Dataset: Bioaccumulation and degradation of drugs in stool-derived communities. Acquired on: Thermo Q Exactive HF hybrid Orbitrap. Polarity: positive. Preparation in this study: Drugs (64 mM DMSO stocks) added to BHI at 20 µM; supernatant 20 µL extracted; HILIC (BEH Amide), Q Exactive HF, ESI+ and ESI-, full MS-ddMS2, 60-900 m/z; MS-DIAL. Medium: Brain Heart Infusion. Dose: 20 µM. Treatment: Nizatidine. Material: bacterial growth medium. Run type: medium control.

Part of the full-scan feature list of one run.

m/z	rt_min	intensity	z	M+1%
81.0452	2.00	5.6e5	-	-
550.1962	2.00	5.5e5	-	-
839.5223	2.00	5.4e5	-	-
871.4929	2.00	5.2e5	1	41
358.1874	2.00	5.2e5	-	-
301.1663	2.00	4.9e5	-	-
124.0673	2.00	4.5e5	-	-
740.4558	2.01	3.7e6	1	43
518.2589	2.01	1.6e6	1	23
362.1936	2.01	1.6e6	-	-
210.1126	2.01	1.3e6	-	-
627.3176	2.01	1.2e6	1	39
429.3073	2.01	6.2e5	-	-
199.1191	2.01	4.1e5	-	-
282.1337	2.01	4.0e5	-	-
351.2029	2.01	3.7e5	-	-
237.1234	2.02	4.6e6	1	15
139.0867	2.02	4.6e6	1	8
200.1031	2.02	3.2e6	-	-
247.1191	2.02	1.8e6	-	-
239.1392	2.02	1.5e6	-	-
374.1713	2.02	1.1e6	-	-
671.4133	2.02	9.4e5	-	-
310.1876	2.02	7.7e5	-	-
572.3450	2.02	7.1e5	-	-
221.1285	2.02	6.5e5	-	-
470.1527	2.02	5.4e5	-	-
215.1025	2.02	4.7e5	-	-
607.3201	2.02	4.6e5	-	-
217.1296	2.02	4.4e5	-	-
148.0606	2.02	4.0e5	-	-
285.1240	2.02	3.9e5	-	-
223.0939	2.03	4.6e6	-	-
419.2151	2.03	2.7e6	-	-
158.0813	2.03	6.9e5	-	-
199.0715	2.03	5.2e5	-	-
241.1006	2.03	4.0e5	-	-
489.3651	2.03	3.5e6	1	29
303.2393	2.03	2.2e6	1	17
216.0981	2.03	2.0e6	1	12
61.2958	2.03	1.9e6	-	-
452.2507	2.03	1.7e6	-	-
61.2969	2.03	1.3e6	-	-
246.1835	2.03	1.2e6	-	-
163.1231	2.03	1.2e6	-	-
127.0868	2.03	1.0e6	-	-
561.3133	2.03	1.0e6	1	26
328.1659	2.03	8.7e5	1	33
287.1425	2.03	7.4e5	-	-
366.2249	2.03	6.5e5	-	-
267.1687	2.03	6.5e5	-	-
692.3983	2.03	6.3e5	1	42
137.0711	2.03	6.2e5	-	-
345.1110	2.03	6.2e5	-	-
717.4554	2.03	6.1e5	-	-
152.0707	2.03	5.1e5	-	-
165.1137	2.03	4.8e5	-	-
301.1550	2.03	4.4e5	-	-
113.0479	2.03	4.2e5	-	-
166.1340	2.04	7.2e5	-	-
240.1020	2.04	7.1e5	-	-
531.3292	2.04	7.0e5	-	-
644.4132	2.04	5.5e5	-	-
259.1290	2.04	4.2e5	-	-
228.1708	2.05	1.3e6	-	-
348.1557	2.05	7.7e5	-	-
327.2393	2.05	7.6e5	-	-
332.2080	2.05	5.6e5	-	-
244.0970	2.05	4.2e5	-	-
251.1140	2.05	3.7e5	-	-
104.1073	2.05	4.6e6	-	-
404.1424	2.05	3.6e6	1	18
401.2763	2.05	1.0e6	-	-
540.3760	2.05	9.8e5	1	30
523.3608	2.05	5.7e5	-	-
228.1230	2.05	4.5e5	-	-
417.2498	2.05	4.2e5	-	-
208.1082	2.05	3.8e5	-	-
436.2919	2.05	3.6e5	-	-
378.2392	2.06	3.7e6	1	20
114.0664	2.06	1.7e6	-	-
456.1374	2.06	1.7e6	1	20
249.0906	2.06	1.6e6	-	-
445.2449	2.06	1.2e6	2	61
496.3241	2.06	1.1e6	1	20
213.1235	2.06	1.1e6	-	-
300.0894	2.06	9.7e5	2	29
303.1340	2.06	8.9e5	-	-
228.0979	2.06	6.6e5	1	25
126.0776	2.06	6.2e5	-	-
233.0592	2.06	5.3e5	-	-
453.2539	2.06	4.5e5	-	-
316.1870	2.06	3.8e5	-	-
186.1126	2.06	3.7e5	-	-
98.8299	2.06	3.5e5	-	-
194.0925	2.07	4.4e6	1	9
211.1442	2.07	3.0e6	-	-
268.1293	2.07	2.3e6	1	15
131.1181	2.07	2.2e6	-	-
498.3289	2.07	1.7e6	1	28
232.1183	2.07	1.5e6	-	-
318.1055	2.07	1.2e6	-	-
151.0867	2.07	1.1e6	-	-
101.0713	2.07	7.2e5	-	-
392.1819	2.07	6.6e5	-	-
324.1456	2.07	5.7e5	-	-
126.0664	2.07	5.3e5	-	-
157.0972	2.07	5.2e5	-	-
435.2605	2.07	4.9e5	-	-
174.1126	2.07	4.7e5	-	-
240.1233	2.07	4.5e5	-	-
243.0801	2.07	4.1e5	-	-
180.1020	2.07	3.7e5	-	-
301.2486	2.07	3.5e5	-	-
140.0707	2.07	3.0e6	-	-
174.1238	2.07	1.6e6	-	-
359.2079	2.07	7.6e5	-	-
678.4195	2.07	5.0e5	-	-
296.1971	2.07	4.0e5	-	-
684.3723	2.07	3.9e5	-	-
411.2244	2.07	3.7e5	-	-
171.1129	2.08	3.4e6	1	7
210.1126	2.08	1.8e6	-	-
113.0712	2.08	1.8e6	-	-
155.1179	2.08	1.4e6	-	-
239.0850	2.08	1.2e6	-	-
282.1925	2.08	1.1e6	-	-
238.1187	2.08	1.0e6	-	-
106.0866	2.08	8.9e5	-	-
532.3135	2.08	8.8e5	-	-
415.2918	2.08	8.7e5	-	-
414.2235	2.08	8.5e5	-	-
154.1088	2.08	6.1e5	-	-
172.1080	2.08	5.8e5	-	-
408.2498	2.08	5.7e5	-	-
708.4300	2.08	5.7e5	-	-
273.1445	2.08	5.4e5	-	-
126.0915	2.08	5.2e5	-	-
150.0662	2.08	5.1e5	-	-
288.1013	2.08	3.9e5	-	-
385.2083	2.08	3.8e5	-	-
314.0919	2.09	4.1e6	1	12
273.1269	2.09	2.7e6	1	13
377.1457	2.09	2.6e6	1	17
172.0969	2.09	1.3e6	-	-
270.2177	2.09	9.7e5	-	-
143.1180	2.09	7.8e5	-	-
337.2237	2.09	7.7e5	1	19
251.1391	2.09	6.7e5	-	-
285.1557	2.09	6.4e5	-	-
388.2920	2.09	1.4e6	1	19
319.1656	2.09	1.3e6	1	21
90.0918	2.09	5.9e5	-	-
643.3818	2.09	5.1e5	-	-
459.2635	2.09	4.2e5	-	-
102.0553	2.09	3.7e5	-	-
124.0871	2.10	4.1e6	-	-
60.0643	2.10	1.8e6	-	-
252.1821	2.10	1.2e6	-	-
176.1282	2.10	1.2e6	-	-
215.1392	2.10	1.0e6	-	-
147.0765	2.10	8.5e5	-	-
280.1659	2.10	4.6e5	-	-
244.1289	2.10	3.7e5	-	-
400.2920	2.10	3.5e5	-	-
269.0883	2.11	4.1e6	1	13
485.3451	2.11	3.2e6	1	22
199.1442	2.11	1.3e6	-	-
159.1128	2.11	1.3e6	-	-
218.1389	2.11	7.4e5	-	-
301.2233	2.11	7.2e5	-	-
226.1549	2.11	6.8e5	-	-
154.0976	2.11	5.5e5	-	-
110.0715	2.12	2.8e6	-	-
231.1165	2.12	2.7e6	-	-
443.2502	2.12	2.0e6	1	22
564.3511	2.12	2.0e6	-	-
234.1125	2.12	1.8e6	-	-
134.1177	2.12	1.5e6	-	-
213.0871	2.12	1.1e6	-	-
256.2023	2.12	1.1e6	-	-
449.2743	2.12	1.1e6	-	-
82.0532	2.12	9.5e5	-	-
739.4135	2.12	8.9e5	-	-
247.1291	2.12	8.4e5	-	-
207.1239	2.12	7.0e5	-	-
60.0579	2.12	6.3e5	-	-
164.1364	2.12	5.9e5	-	-
81.0458	2.12	5.4e5	-	-
249.1601	2.12	5.2e5	-	-
143.0816	2.12	4.9e5	-	-
211.1079	2.12	4.2e5	-	-
210.0583	2.12	4.1e5	-	-
204.1231	2.12	3.5e5	-	-
154.0743	2.12	3.5e5	-	-
407.2389	2.12	3.6e6	-	-
503.2004	2.12	2.5e6	1	35
562.3351	2.12	1.9e6	-	-
649.3322	2.12	1.4e6	1	35
673.3191	2.12	9.3e5	1	44
